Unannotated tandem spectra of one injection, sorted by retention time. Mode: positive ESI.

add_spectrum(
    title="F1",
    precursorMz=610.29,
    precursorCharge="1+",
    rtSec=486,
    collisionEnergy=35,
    peaks=[(195.09, 172), (236.26, 99), (365.27, 112), (366.20, 51), (368.39, 96), (396.36, 57), (397.30, 1000), (398.37, 273), (436.11, 153), (448.24, 898), (449.23, 211), (577.39, 244), (578.38, 69)]
)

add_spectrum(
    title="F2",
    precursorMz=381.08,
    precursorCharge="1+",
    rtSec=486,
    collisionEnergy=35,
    peaks=[(311.95, 1000), (313.01, 130), (314.10, 111)]
)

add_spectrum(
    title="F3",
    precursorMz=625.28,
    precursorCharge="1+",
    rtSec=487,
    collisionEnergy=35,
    peaks=[(195.19, 55), (381.30, 49), (395.26, 120), (396.30, 54), (411.39, 96), (413.35, 670), (414.28, 185), (593.23, 76), (594.28, 51), (607.29, 1000), (608.29, 373), (609.25, 41)]
)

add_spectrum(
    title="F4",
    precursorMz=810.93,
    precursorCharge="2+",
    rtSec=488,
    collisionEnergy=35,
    peaks=[(308.33, 69), (665.83, 105), (666.61, 154), (680.15, 952), (681.01, 268), (722.55, 262), (727.73, 50), (736.39, 1000), (737.11, 925), (737.92, 57), (788.17, 286), (789.21, 52), (793.36, 150), (794.26, 60), (994.49, 69), (1065.49, 160), (1066.59, 45), (1164.68, 260), (1165.69, 232), (1166.53, 78), (1221.68, 154), (1222.58, 97)]
)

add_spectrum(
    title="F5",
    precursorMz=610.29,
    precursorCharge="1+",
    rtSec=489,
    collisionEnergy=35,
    peaks=[(195.13, 148), (236.14, 75), (365.23, 118), (368.23, 109), (397.27, 1000), (398.31, 246), (436.22, 130), (448.30, 854), (449.30, 213), (577.31, 228), (578.42, 70)]
)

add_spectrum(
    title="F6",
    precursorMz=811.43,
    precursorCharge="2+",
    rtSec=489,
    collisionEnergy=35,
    peaks=[(308.23, 63), (665.89, 108), (666.59, 91), (680.08, 704), (681.13, 170), (722.62, 208), (723.52, 57), (736.65, 1000), (737.47, 330), (787.89, 118), (788.69, 173), (793.16, 91), (794.14, 80), (1065.48, 90), (1066.61, 63), (1164.57, 201), (1165.63, 192), (1166.69, 55), (1221.61, 86), (1222.66, 74)]
)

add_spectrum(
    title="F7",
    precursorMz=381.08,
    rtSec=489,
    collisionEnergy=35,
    peaks=[(311.99, 1000), (313.02, 135), (314.10, 84)]
)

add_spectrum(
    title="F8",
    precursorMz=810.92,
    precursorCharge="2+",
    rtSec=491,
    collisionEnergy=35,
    peaks=[(665.75, 98), (666.49, 97), (679.76, 373), (680.55, 396), (722.68, 154), (728.05, 70), (736.65, 1000), (737.54, 310), (788.09, 242), (793.26, 48), (994.50, 50), (1065.54, 104), (1066.49, 48), (1164.54, 214), (1165.59, 108), (1166.52, 41), (1221.60, 81), (1222.62, 74)]
)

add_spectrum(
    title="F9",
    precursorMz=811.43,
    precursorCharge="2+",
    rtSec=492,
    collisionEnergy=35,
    peaks=[(666.14, 173), (680.13, 542), (681.07, 116), (722.74, 172), (723.90, 60), (728.18, 56), (736.64, 1000), (737.63, 210), (788.12, 145), (789.09, 51), (793.18, 79), (794.04, 48), (1065.48, 68), (1066.58, 43), (1164.56, 161), (1165.48, 116), (1221.66, 72), (1222.64, 49)]
)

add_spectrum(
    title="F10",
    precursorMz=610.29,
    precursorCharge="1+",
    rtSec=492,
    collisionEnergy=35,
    peaks=[(195.21, 157), (236.20, 61), (365.31, 122), (366.35, 45), (368.24, 107), (395.42, 41), (396.66, 132), (397.26, 889), (398.27, 215), (399.38, 51), (436.22, 139), (448.26, 1000), (449.31, 266), (577.36, 229), (578.37, 86)]
)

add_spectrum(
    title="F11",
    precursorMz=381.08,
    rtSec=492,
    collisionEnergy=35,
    peaks=[(311.96, 1000), (313.00, 125), (314.08, 87)]
)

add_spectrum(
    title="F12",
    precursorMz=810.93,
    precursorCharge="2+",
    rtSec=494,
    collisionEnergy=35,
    peaks=[(666.01, 159), (667.05, 43), (680.07, 521), (681.04, 86), (722.48, 85), (723.10, 67), (727.82, 70), (736.61, 1000), (737.58, 169), (787.89, 54), (788.56, 92), (793.29, 62), (1065.50, 72), (1164.61, 170), (1165.64, 137), (1221.61, 68), (1222.56, 51)]
)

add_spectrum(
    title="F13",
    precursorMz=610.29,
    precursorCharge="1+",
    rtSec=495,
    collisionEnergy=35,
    peaks=[(195.12, 163), (236.21, 78), (365.26, 116), (366.32, 49), (368.22, 112), (395.37, 45), (397.27, 1000), (398.39, 251), (436.29, 92), (448.27, 951), (449.22, 199), (450.19, 44), (577.30, 191), (578.38, 63)]
)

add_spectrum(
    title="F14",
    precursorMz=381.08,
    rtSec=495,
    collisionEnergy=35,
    peaks=[(311.93, 1000), (312.98, 122), (314.02, 88)]
)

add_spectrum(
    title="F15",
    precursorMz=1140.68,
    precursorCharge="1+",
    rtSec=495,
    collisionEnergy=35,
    peaks=[(1081.67, 1000), (1082.65, 537), (1083.70, 252), (1084.71, 65), (1121.68, 307), (1122.72, 278), (1123.82, 85)]
)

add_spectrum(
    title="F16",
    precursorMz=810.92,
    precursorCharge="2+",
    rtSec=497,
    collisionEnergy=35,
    peaks=[(666.13, 253), (667.10, 55), (680.13, 1000), (681.12, 159), (722.40, 157), (723.33, 97), (727.78, 99), (736.38, 986), (737.09, 937), (737.98, 92), (787.90, 133), (788.58, 156), (793.09, 57), (793.76, 143), (994.42, 71), (1065.55, 105), (1066.54, 75), (1164.63, 302), (1165.55, 163), (1166.61, 72), (1221.56, 135), (1222.57, 107)]
)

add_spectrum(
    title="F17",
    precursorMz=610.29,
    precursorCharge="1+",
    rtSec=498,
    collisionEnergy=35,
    peaks=[(195.16, 156), (236.22, 91), (365.32, 119), (366.31, 52), (368.31, 100), (396.40, 77), (397.33, 896), (398.32, 271), (436.15, 116), (448.27, 1000), (449.29, 239), (577.37, 254), (578.38, 81)]
)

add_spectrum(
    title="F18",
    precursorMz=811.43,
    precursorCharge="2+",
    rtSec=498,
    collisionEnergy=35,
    peaks=[(666.10, 311), (667.16, 52), (680.13, 893), (681.15, 207), (722.60, 236), (723.66, 43), (727.70, 97), (728.54, 46), (736.42, 891), (737.12, 1000), (788.11, 198), (789.16, 59), (793.16, 132), (794.07, 78), (1065.55, 132), (1066.60, 64), (1164.50, 266), (1165.58, 141), (1166.64, 53), (1221.68, 121), (1222.60, 109)]
)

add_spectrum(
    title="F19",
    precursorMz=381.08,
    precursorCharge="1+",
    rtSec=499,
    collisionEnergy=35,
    peaks=[(311.33, 104), (312.04, 1000), (313.02, 113), (314.05, 114)]
)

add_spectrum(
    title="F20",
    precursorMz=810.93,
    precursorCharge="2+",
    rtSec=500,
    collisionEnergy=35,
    peaks=[(666.23, 113), (679.81, 276), (680.47, 262), (681.26, 112), (722.66, 97), (727.68, 51), (736.65, 1000), (737.58, 195), (787.92, 97), (788.56, 108), (793.69, 96), (1065.56, 101), (1164.64, 164), (1165.56, 90), (1221.67, 104), (1222.65, 45)]
)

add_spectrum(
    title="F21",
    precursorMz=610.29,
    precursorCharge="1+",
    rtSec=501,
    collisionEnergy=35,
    peaks=[(195.21, 102), (236.15, 80), (365.27, 125), (366.18, 45), (368.30, 94), (396.41, 62), (397.32, 1000), (398.38, 236), (399.35, 41), (436.20, 126), (437.12, 49), (448.29, 942), (449.28, 247), (577.29, 232), (578.36, 77), (591.29, 41)]
)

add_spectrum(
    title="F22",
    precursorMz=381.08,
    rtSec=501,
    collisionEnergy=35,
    peaks=[(311.38, 82), (312.04, 1000), (313.06, 137), (314.09, 105)]
)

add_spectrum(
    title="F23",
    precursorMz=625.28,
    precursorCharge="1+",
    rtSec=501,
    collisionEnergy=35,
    peaks=[(195.16, 50), (382.35, 60), (395.29, 163), (411.19, 68), (413.29, 541), (414.35, 145), (448.31, 54), (450.22, 44), (593.42, 84), (607.26, 1000), (608.42, 407)]
)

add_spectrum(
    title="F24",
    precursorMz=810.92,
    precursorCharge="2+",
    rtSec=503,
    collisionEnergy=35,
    peaks=[(666.14, 170), (679.83, 354), (680.64, 330), (722.57, 148), (723.44, 40), (727.63, 44), (736.61, 1000), (737.56, 178), (788.18, 123), (793.61, 96), (994.51, 41), (1065.57, 97), (1066.58, 65), (1164.51, 167), (1165.61, 114), (1166.60, 41), (1221.62, 104), (1222.71, 44)]
)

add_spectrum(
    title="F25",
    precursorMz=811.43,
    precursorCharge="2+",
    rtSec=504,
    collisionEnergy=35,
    peaks=[(666.10, 214), (680.11, 606), (681.14, 146), (722.73, 158), (723.53, 52), (728.13, 45), (736.66, 1000), (737.57, 255), (787.89, 77), (788.69, 121), (793.19, 111), (994.53, 43), (1065.55, 118), (1066.50, 57), (1164.57, 195), (1165.58, 128), (1166.61, 41), (1221.59, 83), (1222.76, 72)]
)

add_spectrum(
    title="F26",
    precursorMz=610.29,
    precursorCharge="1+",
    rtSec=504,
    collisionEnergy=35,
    peaks=[(195.13, 176), (236.25, 65), (365.19, 122), (366.39, 59), (368.32, 109), (369.40, 42), (396.49, 107), (397.31, 1000), (398.29, 334), (436.20, 159), (448.30, 996), (449.33, 252), (450.29, 50), (577.35, 236), (578.36, 65)]
)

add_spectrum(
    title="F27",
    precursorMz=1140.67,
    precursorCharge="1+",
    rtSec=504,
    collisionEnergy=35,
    peaks=[(1010.75, 80), (1081.62, 1000), (1082.65, 683), (1083.70, 232), (1084.65, 44), (1121.58, 420), (1122.64, 249), (1123.78, 93)]
)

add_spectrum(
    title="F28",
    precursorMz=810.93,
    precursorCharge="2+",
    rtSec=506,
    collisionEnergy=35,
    peaks=[(665.93, 104), (666.57, 91), (680.11, 578), (681.20, 80), (722.61, 160), (727.70, 62), (736.61, 1000), (737.64, 195), (787.94, 123), (788.69, 80), (793.49, 42), (994.54, 47), (1065.60, 81), (1164.57, 168), (1165.59, 114), (1166.54, 45), (1221.59, 80), (1222.58, 63)]
)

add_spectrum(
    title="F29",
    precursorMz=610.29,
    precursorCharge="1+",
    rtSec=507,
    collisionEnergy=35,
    peaks=[(195.20, 121), (236.30, 59), (365.27, 117), (366.37, 52), (368.26, 84), (397.23, 1000), (398.38, 190), (436.16, 124), (448.25, 937), (449.29, 219), (577.34, 205), (578.42, 81)]
)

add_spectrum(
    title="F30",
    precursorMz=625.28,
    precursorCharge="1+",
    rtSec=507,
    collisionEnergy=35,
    peaks=[(195.15, 62), (381.18, 57), (395.19, 181), (396.35, 65), (413.21, 577), (414.19, 106), (593.38, 101), (594.45, 61), (607.35, 1000), (608.30, 374)]
)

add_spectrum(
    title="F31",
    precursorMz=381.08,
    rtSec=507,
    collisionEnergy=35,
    peaks=[(311.99, 1000), (313.06, 136), (314.04, 107)]
)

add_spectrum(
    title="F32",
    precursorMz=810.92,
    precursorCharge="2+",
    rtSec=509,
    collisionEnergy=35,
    peaks=[(666.06, 152), (680.11, 558), (681.11, 111), (722.65, 172), (727.47, 65), (736.62, 1000), (737.62, 232), (788.26, 163), (793.65, 47), (1065.59, 112), (1066.52, 51), (1164.55, 172), (1165.60, 112), (1221.67, 48), (1222.64, 71)]
)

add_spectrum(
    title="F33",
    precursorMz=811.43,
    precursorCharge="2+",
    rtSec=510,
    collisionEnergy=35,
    peaks=[(666.15, 181), (666.98, 46), (680.06, 540), (681.07, 128), (722.37, 85), (723.10, 72), (727.96, 72), (736.63, 1000), (737.60, 192), (788.15, 153), (789.11, 49), (793.30, 83), (994.47, 46), (1065.57, 87), (1066.53, 60), (1164.60, 179), (1165.61, 128), (1221.68, 62), (1222.70, 45)]
)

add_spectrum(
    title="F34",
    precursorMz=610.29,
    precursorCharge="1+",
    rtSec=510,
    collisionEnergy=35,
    peaks=[(195.09, 160), (224.16, 41), (236.22, 88), (365.19, 130), (366.33, 54), (368.27, 105), (397.26, 1000), (398.33, 279), (436.27, 127), (448.26, 884), (449.27, 261), (577.37, 224), (578.34, 89), (592.44, 69)]
)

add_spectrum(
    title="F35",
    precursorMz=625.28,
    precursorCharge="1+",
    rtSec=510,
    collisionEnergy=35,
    peaks=[(195.04, 50), (381.29, 44), (395.24, 175), (411.37, 60), (412.64, 66), (413.29, 568), (414.41, 143), (593.36, 180), (594.32, 56), (607.30, 1000), (608.31, 325)]
)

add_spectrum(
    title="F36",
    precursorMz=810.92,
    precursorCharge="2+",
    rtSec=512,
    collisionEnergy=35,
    peaks=[(665.77, 116), (666.65, 75), (679.83, 380), (680.61, 337), (681.66, 50), (722.67, 141), (736.63, 1000), (737.56, 203), (788.10, 197), (789.16, 53), (793.15, 84), (994.54, 44), (1065.53, 108), (1066.52, 48), (1164.66, 203), (1165.59, 114), (1166.53, 41), (1221.66, 91), (1222.65, 73)]
)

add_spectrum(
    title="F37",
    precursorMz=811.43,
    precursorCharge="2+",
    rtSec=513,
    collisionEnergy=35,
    peaks=[(666.10, 120), (667.03, 60), (680.09, 514), (681.07, 146), (722.67, 207), (727.98, 61), (736.62, 1000), (737.61, 245), (787.87, 124), (788.62, 120), (793.22, 62), (994.42, 56), (1065.52, 80), (1164.56, 183), (1165.55, 134), (1221.57, 84)]
)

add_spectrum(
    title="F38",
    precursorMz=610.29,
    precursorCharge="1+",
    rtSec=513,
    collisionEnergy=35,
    peaks=[(195.05, 180), (236.19, 71), (365.20, 144), (366.26, 72), (368.29, 143), (396.40, 86), (397.28, 1000), (398.29, 301), (436.18, 158), (448.24, 953), (449.25, 250), (577.31, 261), (578.36, 101)]
)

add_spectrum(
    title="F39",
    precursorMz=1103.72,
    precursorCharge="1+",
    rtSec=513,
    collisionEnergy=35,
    peaks=[(339.19, 77), (485.51, 112), (486.40, 71), (504.31, 52), (598.67, 41), (607.40, 98), (632.32, 62), (647.32, 186), (648.46, 102), (665.31, 1000), (666.34, 309), (667.37, 93), (892.37, 202), (1043.40, 359), (1044.42, 139), (1045.52, 48), (1083.63, 219), (1084.58, 103), (1085.69, 46)]
)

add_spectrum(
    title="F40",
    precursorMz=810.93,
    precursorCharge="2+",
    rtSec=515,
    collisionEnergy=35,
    peaks=[(665.90, 95), (666.57, 118), (680.08, 625), (680.94, 87), (681.56, 65), (722.63, 188), (727.69, 45), (736.65, 1000), (737.50, 143), (788.12, 177), (793.63, 89), (994.55, 63), (1065.47, 89), (1066.55, 68), (1164.56, 207), (1165.55, 133), (1166.68, 44), (1221.58, 80), (1222.57, 63)]
)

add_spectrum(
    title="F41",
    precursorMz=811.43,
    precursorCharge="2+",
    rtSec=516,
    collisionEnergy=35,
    peaks=[(308.29, 40), (666.10, 187), (667.25, 46), (679.86, 401), (680.57, 334), (681.56, 41), (722.61, 168), (723.50, 53), (727.74, 67), (736.60, 1000), (737.55, 279), (788.13, 186), (788.95, 44), (792.88, 43), (793.60, 84), (994.60, 41), (1065.52, 95), (1066.58, 69), (1164.56, 212), (1165.65, 128), (1221.63, 70), (1222.69, 70)]
)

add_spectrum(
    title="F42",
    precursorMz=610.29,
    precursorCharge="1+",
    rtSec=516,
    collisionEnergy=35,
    peaks=[(195.08, 191), (236.23, 80), (365.26, 121), (366.26, 60), (368.20, 133), (396.60, 97), (397.28, 960), (398.27, 252), (399.35, 44), (436.21, 153), (448.25, 1000), (449.30, 257), (450.39, 52), (577.35, 257), (578.27, 90), (592.37, 43)]
)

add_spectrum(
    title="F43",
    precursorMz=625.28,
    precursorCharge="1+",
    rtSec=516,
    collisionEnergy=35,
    peaks=[(381.34, 46), (395.26, 130), (411.35, 53), (413.33, 334), (414.35, 90), (593.25, 139), (607.33, 1000), (608.35, 218), (609.45, 51)]
)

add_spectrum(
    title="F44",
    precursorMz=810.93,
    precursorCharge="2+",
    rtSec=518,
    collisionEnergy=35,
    peaks=[(666.11, 201), (680.04, 621), (681.11, 177), (722.66, 150), (727.67, 68), (736.61, 1000), (737.61, 234), (788.21, 156), (792.94, 52), (793.72, 59), (994.48, 65), (1065.56, 89), (1066.60, 54), (1164.65, 200), (1165.61, 120), (1166.70, 52), (1221.65, 89), (1222.67, 56)]
)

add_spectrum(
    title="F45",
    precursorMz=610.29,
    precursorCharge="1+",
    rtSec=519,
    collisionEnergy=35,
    peaks=[(195.15, 148), (236.19, 82), (365.28, 110), (366.35, 41), (368.40, 110), (397.24, 1000), (398.31, 242), (436.33, 122), (448.23, 968), (449.28, 231), (577.32, 254), (578.39, 106)]
)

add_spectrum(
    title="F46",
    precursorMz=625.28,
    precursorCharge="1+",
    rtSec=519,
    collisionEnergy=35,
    peaks=[(195.09, 42), (381.39, 97), (395.36, 144), (411.18, 49), (413.26, 681), (414.35, 84), (593.27, 127), (607.34, 1000), (608.47, 319)]
)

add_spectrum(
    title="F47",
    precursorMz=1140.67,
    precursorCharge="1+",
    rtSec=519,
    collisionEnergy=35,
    peaks=[(1010.57, 47), (1081.67, 1000), (1082.65, 510), (1083.64, 204), (1084.73, 55), (1121.67, 357), (1122.75, 234), (1123.74, 92), (1124.80, 50)]
)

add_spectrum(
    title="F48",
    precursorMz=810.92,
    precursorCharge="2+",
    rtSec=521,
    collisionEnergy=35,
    peaks=[(666.00, 131), (666.73, 74), (680.13, 681), (681.12, 134), (722.67, 158), (723.54, 44), (727.55, 42), (728.44, 51), (736.60, 1000), (737.50, 214), (787.85, 92), (788.62, 81), (793.28, 79), (994.55, 58), (1065.50, 104), (1066.62, 49), (1164.54, 165), (1165.56, 134), (1166.59, 42), (1221.66, 90), (1222.61, 51)]
)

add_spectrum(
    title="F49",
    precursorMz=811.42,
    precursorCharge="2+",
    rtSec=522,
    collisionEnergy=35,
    peaks=[(666.13, 157), (667.02, 50), (680.08, 542), (680.98, 91), (722.58, 121), (736.63, 1000), (737.61, 202), (787.87, 93), (788.58, 128), (793.14, 84), (793.94, 44), (994.44, 42), (1065.51, 73), (1066.59, 56), (1164.61, 179), (1165.53, 111), (1221.69, 85), (1222.59, 57)]
)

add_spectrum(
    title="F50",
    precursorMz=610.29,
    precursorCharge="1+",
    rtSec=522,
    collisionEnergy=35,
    peaks=[(195.22, 169), (236.27, 77), (365.26, 98), (366.23, 42), (368.31, 96), (395.26, 45), (397.25, 1000), (398.34, 250), (399.33, 45), (436.21, 114), (448.29, 881), (449.29, 242), (577.37, 230), (578.33, 82)]
)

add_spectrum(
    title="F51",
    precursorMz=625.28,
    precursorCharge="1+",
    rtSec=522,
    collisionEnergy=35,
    peaks=[(381.27, 172), (395.38, 178), (396.34, 46), (411.27, 59), (412.41, 45), (413.38, 638), (414.50, 131), (593.37, 89), (607.30, 1000), (608.39, 411)]
)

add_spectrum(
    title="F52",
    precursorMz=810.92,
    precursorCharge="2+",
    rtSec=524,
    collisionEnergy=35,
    peaks=[(666.15, 127), (679.91, 331), (680.56, 333), (722.67, 152), (727.77, 63), (736.64, 1000), (737.60, 177), (788.17, 141), (793.26, 65), (794.14, 67), (1065.53, 61), (1066.50, 40), (1164.57, 207), (1165.66, 110), (1166.55, 47), (1221.66, 78), (1222.64, 56)]
)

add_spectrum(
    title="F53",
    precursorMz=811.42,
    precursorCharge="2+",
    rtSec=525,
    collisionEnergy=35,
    peaks=[(665.88, 67), (666.68, 99), (679.84, 349), (680.54, 293), (722.66, 195), (727.67, 63), (736.66, 1000), (737.44, 145), (738.09, 67), (788.17, 217), (789.14, 46), (793.30, 65), (794.09, 60), (1065.52, 67), (1066.58, 42), (1164.52, 195), (1165.55, 113), (1221.70, 83), (1222.74, 49)]
)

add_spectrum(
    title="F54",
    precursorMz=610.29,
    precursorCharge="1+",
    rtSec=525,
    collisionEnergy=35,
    peaks=[(195.11, 151), (236.20, 64), (365.19, 129), (368.31, 107), (396.28, 52), (397.27, 1000), (398.29, 263), (436.24, 130), (448.25, 846), (449.32, 217), (577.39, 254), (578.39, 106)]
)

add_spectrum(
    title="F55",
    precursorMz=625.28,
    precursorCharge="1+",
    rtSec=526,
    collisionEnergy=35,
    peaks=[(381.36, 81), (395.34, 147), (396.32, 49), (413.25, 511), (414.25, 147), (593.37, 88), (594.31, 51), (607.30, 1000), (608.31, 303), (609.33, 53)]
)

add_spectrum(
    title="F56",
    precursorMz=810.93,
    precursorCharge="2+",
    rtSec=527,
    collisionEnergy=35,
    peaks=[(665.87, 119), (666.64, 100), (679.81, 308), (680.52, 356), (722.63, 127), (727.85, 71), (736.64, 1000), (737.56, 201), (788.19, 157), (789.19, 43), (793.64, 83), (1065.56, 102), (1066.54, 40), (1164.64, 198), (1165.61, 110), (1221.56, 99), (1222.65, 49)]
)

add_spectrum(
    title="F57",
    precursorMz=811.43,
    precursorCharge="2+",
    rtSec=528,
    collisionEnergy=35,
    peaks=[(666.21, 147), (680.12, 513), (681.14, 100), (722.64, 174), (736.64, 1000), (737.58, 163), (787.92, 63), (788.58, 91), (793.28, 42), (1065.70, 58), (1164.58, 181), (1165.66, 124), (1221.63, 81)]
)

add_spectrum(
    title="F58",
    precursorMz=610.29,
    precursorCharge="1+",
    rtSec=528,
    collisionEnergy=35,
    peaks=[(195.16, 163), (236.26, 65), (365.20, 91), (366.23, 53), (368.15, 142), (395.30, 47), (396.40, 54), (397.31, 948), (398.28, 224), (436.15, 113), (448.23, 1000), (449.24, 266), (577.29, 213), (578.37, 76)]
)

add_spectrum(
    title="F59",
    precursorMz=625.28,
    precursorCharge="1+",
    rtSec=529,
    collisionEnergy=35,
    peaks=[(381.25, 62), (395.40, 128), (396.46, 49), (411.40, 71), (413.15, 529), (414.30, 130), (593.39, 87), (607.36, 1000), (608.40, 291)]
)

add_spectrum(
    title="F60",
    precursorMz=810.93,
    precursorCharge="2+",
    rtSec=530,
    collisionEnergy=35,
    peaks=[(665.91, 123), (666.72, 82), (680.10, 707), (681.01, 79), (722.75, 190), (727.68, 62), (736.63, 1000), (737.56, 154), (787.91, 76), (788.57, 112), (793.17, 82), (994.48, 42), (1065.48, 88), (1066.52, 61), (1164.61, 173), (1165.58, 127), (1166.51, 47), (1221.58, 63), (1222.68, 54)]
)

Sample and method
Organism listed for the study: Glycine max
Acquired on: LTQ-FT (Thermo Fisher Scientific)
Run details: organism: Glycine max; tissue: green seed; cultivar: Koitozairai
Data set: Comparison of seed metabolites among soybean varieties
Accession: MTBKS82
